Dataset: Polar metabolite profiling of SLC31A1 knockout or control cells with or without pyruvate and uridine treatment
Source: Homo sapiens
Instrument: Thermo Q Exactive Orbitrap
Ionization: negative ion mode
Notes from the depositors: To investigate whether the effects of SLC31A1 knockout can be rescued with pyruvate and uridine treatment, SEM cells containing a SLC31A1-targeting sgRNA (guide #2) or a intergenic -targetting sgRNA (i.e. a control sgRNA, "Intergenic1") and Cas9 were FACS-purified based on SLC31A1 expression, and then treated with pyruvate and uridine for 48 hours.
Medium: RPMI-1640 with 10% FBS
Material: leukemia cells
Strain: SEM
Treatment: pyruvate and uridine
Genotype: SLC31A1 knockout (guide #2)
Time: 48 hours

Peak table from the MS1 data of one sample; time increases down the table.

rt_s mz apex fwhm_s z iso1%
489 316.036 1.6e5 16 - -
489 358.040 1.6e5 12 - -
489 321.028 1.5e5 4 - -
489 441.034 1.4e5 4 - -
489 305.033 1.4e5 4 - -
489 461.074 1.4e5 4 - -
490 506.981 1.6e5 12 1 19
491 210.983 7.3e5 30 - -
491 373.078 6.9e5 22 - -
491 235.046 6.2e5 24 - -
491 323.043 3.9e5 17 - -
491 351.038 3.0e5 10 - -
491 664.120 2.3e5 11 1 17
491 381.049 2.0e5 17 - -
491 72.017 1.7e5 10 - -
491 350.041 1.5e5 4 - -
491 275.013 1.4e5 4 - -
491 397.079 1.3e5 3 - -
491 564.954 1.2e5 17 - -
491 378.998 1.1e5 7 - -
491 249.042 1.0e5 4 - -
491 290.069 9.0e4 4 - -
492 121.029 2.9e5 7 - -
492 248.078 1.7e5 6 - -
492 277.144 1.0e5 5 - -
492 289.056 9.7e4 5 - -
492 303.050 9.6e4 5 - -
492 315.056 9.4e4 5 - -
492 236.998 9.1e4 5 - -
492 283.988 8.8e4 5 - -
492 290.089 8.4e4 11 - -
492 368.072 8.1e4 3 - -
494 320.063 3.0e5 18 - -
494 563.950 2.6e5 14 - -
494 327.057 2.4e5 17 - -
494 229.035 2.3e5 4 - -
494 189.041 1.9e5 18 - -
494 267.072 1.8e5 17 - -
494 222.992 1.4e5 5 - -
494 323.008 1.4e5 5 - -
494 245.078 1.2e5 5 - -
494 291.052 1.0e5 6 - -
494 290.990 9.4e4 5 - -
494 325.078 8.7e4 5 - -
494 227.202 8.5e4 9 - -
494 301.057 8.2e4 5 - -
494 484.019 8.0e4 5 - -
494 236.049 7.4e4 5 - -
495 320.966 8.5e4 15 - -
495 305.052 9.2e5 17 - -
495 135.035 7.2e5 11 - -
495 134.989 3.7e5 8 - -
495 145.026 3.3e5 12 - -
495 123.009 2.5e5 31 - -
495 253.057 2.5e5 20 - -
495 141.980 1.7e5 9 - -
495 161.036 1.6e5 18 - -
495 199.025 1.5e5 6 - -
495 100.012 1.4e5 11 - -
495 369.013 1.1e5 3 - -
495 361.041 1.1e5 11 - -
495 367.089 1.1e5 18 - -
495 297.047 8.1e4 5 - -
495 382.065 7.4e4 5 - -
495 318.050 7.2e4 5 - -
497 155.000 8.9e5 15 - -
497 219.051 8.4e5 18 - -
497 201.041 4.6e5 37 - -
497 165.020 4.0e5 20 - -
497 100.040 3.9e5 26 - -
497 273.073 2.5e5 14 - -
497 98.025 2.1e5 31 - -
497 142.015 1.7e5 28 - -
497 349.040 1.5e5 11 - -
497 86.025 1.4e5 14 - -
497 163.081 1.3e5 6 - -
497 325.042 1.2e5 12 - -
497 375.076 1.1e5 9 - -
497 90.028 1.1e5 6 - -
497 421.080 9.0e4 11 - -
497 489.089 8.5e4 15 - -
497 242.176 8.5e4 5 - -
498 363.094 1.8e5 24 - -
498 153.031 2.1e5 31 - -
498 134.986 2.0e5 6 - -
498 199.991 1.8e5 8 - -
498 93.035 1.4e5 11 - -
498 281.471 1.1e5 5 - -
498 330.062 1.1e5 8 - -
498 315.056 9.7e4 5 - -
498 236.998 7.2e4 5 - -
500 215.033 3.0e5 30 - -
500 226.018 2.8e5 31 - -
500 166.999 2.7e5 14 - -
500 201.982 2.0e5 9 - -
500 164.989 1.3e5 9 - -
500 313.038 1.1e5 5 - -
500 237.125 9.4e4 11 - -
500 280.984 9.3e4 8 - -
500 239.004 8.7e4 14 - -
500 258.985 8.3e4 5 - -
500 322.083 7.1e4 6 - -
501 409.043 7.5e4 6 - -
501 125.024 3.8e5 30 - -
501 353.054 3.7e5 24 1 24
501 201.052 3.5e5 14 - -
501 179.020 2.4e5 24 - -
501 264.073 2.0e5 21 - -
501 279.072 1.6e5 10 - -
501 228.000 1.5e5 14 - -
501 198.986 1.3e5 23 - -
501 96.977 1.2e5 9 - -
501 405.085 1.2e5 6 - -
501 84.009 1.1e5 9 - -
501 417.067 9.7e4 6 - -
501 419.085 7.4e4 5 - -
501 229.987 7.2e4 5 - -
501 247.995 7.1e4 5 - -
503 237.062 9.1e5 24 - -
503 331.068 7.1e5 9 - -
503 148.994 3.3e5 18 - -
503 351.074 2.2e5 8 - -
503 372.023 1.7e5 15 - -
503 114.056 1.6e5 26 - -
503 209.989 1.2e5 8 - -
503 303.968 1.0e5 5 - -
503 356.056 9.6e4 6 - -
503 293.176 9.1e4 11 - -
503 319.079 8.8e4 9 - -
503 353.090 8.8e4 8 - -
503 333.084 7.6e4 12 - -
503 383.084 7.4e4 5 - -
503 246.062 7.4e4 5 - -
504 303.466 1.4e5 21 - -
504 213.982 4.1e5 34 - -
504 155.035 2.4e5 28 - -
504 145.002 2.0e5 8 - -
504 233.067 1.7e5 18 - -
504 143.035 1.7e5 15 - -
504 143.108 1.4e5 6 - -
504 144.995 1.3e5 11 - -
504 411.098 1.2e5 24 - -
504 238.978 9.9e4 6 - -
506 371.020 1.0e6 18 - -
506 155.000 8.8e5 27 - -
506 336.064 7.1e5 19 - -
506 112.988 5.7e5 17 - -
506 231.062 3.4e5 10 1 4
506 308.098 2.4e5 11 1 14
506 122.991 2.2e5 27 - -
506 234.062 2.1e5 14 - -
506 593.100 1.7e5 16 1 16
506 368.089 1.3e5 10 - -
506 221.067 1.3e5 5 - -
506 293.069 9.7e4 16 - -
506 230.986 8.4e4 5 - -
506 380.064 8.2e4 6 - -
506 292.087 7.8e4 6 - -
506 441.106 7.6e4 5 - -
506 497.095 7.2e4 13 - -
507 168.012 1.2e6 13 - -
507 118.051 1.1e6 13 - -
507 312.066 4.2e5 12 - -
507 165.096 3.6e5 16 - -
507 255.992 3.4e5 10 - -
507 114.020 1.9e5 28 - -
507 279.072 1.9e5 6 - -
507 319.031 1.7e5 8 - -
507 345.067 1.6e5 8 - -
507 173.046 1.4e5 11 - -
507 124.988 1.4e5 9 - -
507 297.047 1.2e5 4 - -
507 274.057 1.2e5 6 - -
507 280.029 1.1e5 10 - -
507 303.073 9.0e4 4 - -
509 369.085 3.7e5 13 - -
509 123.061 3.0e5 12 - -
509 212.002 2.9e5 24 - -
509 145.063 2.2e5 8 - -
509 402.014 2.1e5 8 - -
509 355.034 1.7e5 9 - -
509 329.073 1.7e5 12 - -
509 215.056 1.7e5 24 - -
509 134.988 1.6e5 9 - -
509 469.102 9.2e4 9 - -
509 325.023 8.6e4 4 - -
509 321.066 8.5e4 7 - -
509 487.096 8.0e4 7 - -
509 344.979 7.2e4 6 - -
510 111.009 1.2e6 27 - -
510 203.020 1.1e6 13 1 12
510 353.071 3.6e5 12 1 15
510 196.054 1.6e5 9 - -
510 222.999 1.2e5 8 - -
510 123.056 1.0e5 15 - -
510 317.051 9.2e4 22 - -
510 519.101 7.7e4 13 - -
512 313.067 9.4e4 7 - -
512 339.117 7.8e4 13 - -
512 291.072 7.0e5 27 - -
512 331.087 3.8e5 10 - -
512 199.991 2.0e5 13 - -
512 127.040 1.4e5 13 - -
512 289.057 1.2e5 12 - -
512 182.995 1.2e5 6 - -
512 382.081 1.1e5 9 - -
512 365.072 9.4e4 15 - -
512 134.025 8.9e4 7 - -
513 71.014 1.2e6 10 - -
513 163.074 7.5e5 13 - -
513 357.068 4.3e5 12 - -
513 333.046 2.7e5 21 - -
513 172.025 2.6e5 33 - -
513 193.035 2.6e5 16 - -
513 91.022 2.1e5 28 - -
513 269.014 1.8e5 15 - -
513 120.999 1.8e5 27 - -
513 84.009 1.5e5 10 - -
513 138.986 1.3e5 7 - -
513 199.025 1.3e5 9 - -
513 440.152 1.1e5 12 - -
513 115.040 1.1e5 15 - -
513 378.068 9.7e4 9 - -
513 271.058 9.1e4 9 - -
513 325.041 8.6e4 6 - -
513 369.068 8.3e4 7 - -
513 423.115 8.3e4 4 - -
514 439.091 2.7e5 12 - -
514 438.094 7.5e4 12 - -
515 154.062 6.3e5 15 - -
515 408.060 2.3e5 18 - -
515 165.100 2.2e5 6 - -
515 187.023 2.0e5 15 - -
515 219.175 2.0e5 27 - -
515 383.986 1.8e5 12 - -
515 207.051 1.7e5 21 - -
515 221.031 1.6e5 11 - -
515 165.066 1.5e5 13 - -
515 109.041 1.5e5 25 - -
515 379.051 1.3e5 16 - -
515 199.171 1.3e5 10 - -
515 129.056 1.2e5 9 - -
515 395.046 1.0e5 12 - -
515 408.087 8.3e4 7 - -
515 495.079 7.9e4 15 - -
515 229.083 7.9e4 7 - -
516 461.075 5.7e5 12 - -
516 439.149 4.8e5 9 - -
516 419.064 3.2e5 11 1 11
516 266.060 3.1e5 15 1 22
516 383.065 3.0e5 21 - -
516 242.080 2.6e5 10 - -
516 381.085 2.4e5 8 - -
516 157.123 2.3e5 13 - -
516 366.057 2.0e5 18 - -
516 200.998 2.0e5 22 - -
516 108.004 1.8e5 27 - -
516 165.053 1.7e5 10 - -
516 191.039 1.6e5 9 - -
516 145.025 1.3e5 9 - -
516 140.035 1.0e5 6 - -
516 418.069 9.9e4 15 - -
516 402.118 7.9e4 6 - -
516 513.088 7.7e4 18 - -
516 185.112 7.5e4 6 - -
516 445.100 7.3e4 15 - -
517 422.144 1.3e5 9 - -
518 201.982 2.2e5 10 - -
518 153.019 2.2e5 13 - -
518 96.977 1.5e5 9 - -
518 161.036 1.3e5 7 - -
518 161.046 1.1e5 7 - -
518 100.012 1.0e5 6 - -
519 365.054 1.4e6 20 - -
519 383.047 4.1e5 8 - -
519 364.057 3.2e5 16 - -
519 351.093 2.4e5 21 - -
519 292.073 1.9e5 12 - -
519 171.007 7.5e5 9 - -
519 106.996 4.9e5 34 - -
519 76.970 4.3e5 36 - -
519 223.046 3.2e5 7 - -
519 664.120 3.2e5 10 1 37
519 206.031 2.6e5 36 - -
519 256.096 2.4e5 9 - -
519 143.035 2.1e5 9 - -
519 148.033 2.0e5 18 - -
519 74.025 1.8e5 31 - -
519 144.969 1.7e5 6 - -
519 96.009 1.5e5 9 - -
519 460.078 1.4e5 15 - -
519 116.983 1.4e5 15 - -
519 86.025 1.3e5 10 - -
519 166.054 1.2e5 15 - -
519 198.986 1.0e5 6 - -
519 380.091 1.0e5 25 - -
519 319.079 9.1e4 12 - -
519 330.051 8.0e4 4 - -
519 227.202 7.8e4 10 - -
520 318.097 4.1e5 9 1 14
520 363.057 3.7e5 10 - -
521 192.023 9.0e5 19 - -
521 319.048 6.3e5 6 - -
521 343.043 5.0e5 16 1 16
521 347.043 4.1e5 10 - -
521 421.062 3.8e5 9 1 9
521 263.041 3.7e5 12 1 4
521 135.056 2.4e5 24 - -
521 369.004 2.4e5 13 - -
521 363.038 2.2e5 9 - -
521 263.002 2.0e5 10 - -
521 407.063 1.7e5 7 - -
521 318.052 1.7e5 4 - -
521 331.050 1.6e5 7 - -
521 278.999 1.4e5 6 - -
521 390.037 1.3e5 16 - -
521 146.025 1.3e5 10 - -
521 479.086 1.1e5 15 - -
521 143.108 1.1e5 12 - -
521 251.078 1.0e5 7 - -
521 413.095 9.9e4 7 - -
521 463.110 9.9e4 30 - -
521 451.093 9.2e4 6 - -
521 379.070 8.9e4 10 - -
521 392.036 8.6e4 9 - -
521 381.049 8.5e4 6 - -
521 465.070 7.7e4 6 - -
521 477.069 7.6e4 10 - -
521 248.050 7.5e4 12 - -
521 609.115 7.3e4 13 - -
522 353.993 1.0e6 12 - -
522 348.063 9.9e5 7 - -
522 365.037 4.9e5 13 - -
522 340.061 4.1e5 10 - -
522 165.020 3.3e5 15 - -
522 376.041 3.1e5 7 - -
522 405.068 3.0e5 10 - -
522 110.025 2.5e5 31 - -
522 136.040 2.5e5 30 - -
522 262.066 2.1e5 7 - -
522 523.074 1.3e5 4 - -
522 389.034 1.3e5 6 - -
522 345.083 1.2e5 4 - -
522 488.074 1.1e5 7 - -
522 276.987 1.0e5 4 - -
522 383.084 9.2e4 4 - -
522 283.046 9.1e4 4 - -
522 462.078 9.1e4 16 - -
522 399.079 8.1e4 7 - -
522 322.050 7.9e4 7 - -
523 449.075 4.2e5 10 1 10
523 557.143 9.8e4 12 - -
524 432.128 6.6e5 9 1 7
524 218.031 5.0e5 15 - -
524 95.980 2.7e5 15 - -
524 361.022 1.9e5 6 - -
524 392.053 1.7e5 6 - -
524 382.064 1.4e5 9 - -
524 603.083 1.4e5 4 - -
525 175.010 1.4e6 6 - -
525 271.004 3.8e5 7 - -
525 350.049 3.7e5 6 - -
525 608.161 3.5e5 9 1 14
525 246.034 3.1e5 18 - -
525 411.078 2.9e5 4 - -
525 429.049 2.4e5 7 - -
525 302.035 2.4e5 7 - -
525 354.997 2.3e5 10 - -
525 607.938 2.2e5 4 - -
525 391.052 2.1e5 9 - -
525 619.099 2.1e5 16 - -
525 371.084 2.0e5 3 - -
525 277.943 1.9e5 4 - -
525 292.068 1.9e5 3 - -
525 437.020 1.9e5 4 - -
525 362.037 1.8e5 12 - -
525 448.078 1.6e5 7 - -
527 229.977 5.7e5 7 - -
527 322.022 5.3e5 14 1 6
527 102.020 3.8e5 40 - -
527 349.042 2.6e5 3 - -
527 321.082 2.3e5 10 - -
527 383.064 2.3e5 4 - -
528 88.012 7.7e5 7 - -
528 301.043 7.3e5 9 - -
528 334.076 5.1e5 67 - -
528 489.069 3.4e5 10 - -
528 407.012 2.4e5 9 - -
529 467.108 1.7e5 17 - -
530 176.020 1.5e6 19 - -
530 389.013 5.3e5 19 - -
530 355.052 2.8e5 4 - -
531 471.071 8.7e5 10 1 10
531 154.999 6.7e5 9 - -
531 264.073 5.1e5 4 - -
531 456.087 4.8e5 17 - -
531 284.268 2.6e5 4 - -
533 131.035 1.1e6 22 - -
533 157.014 1.1e6 30 - -
533 182.010 9.5e5 18 - -
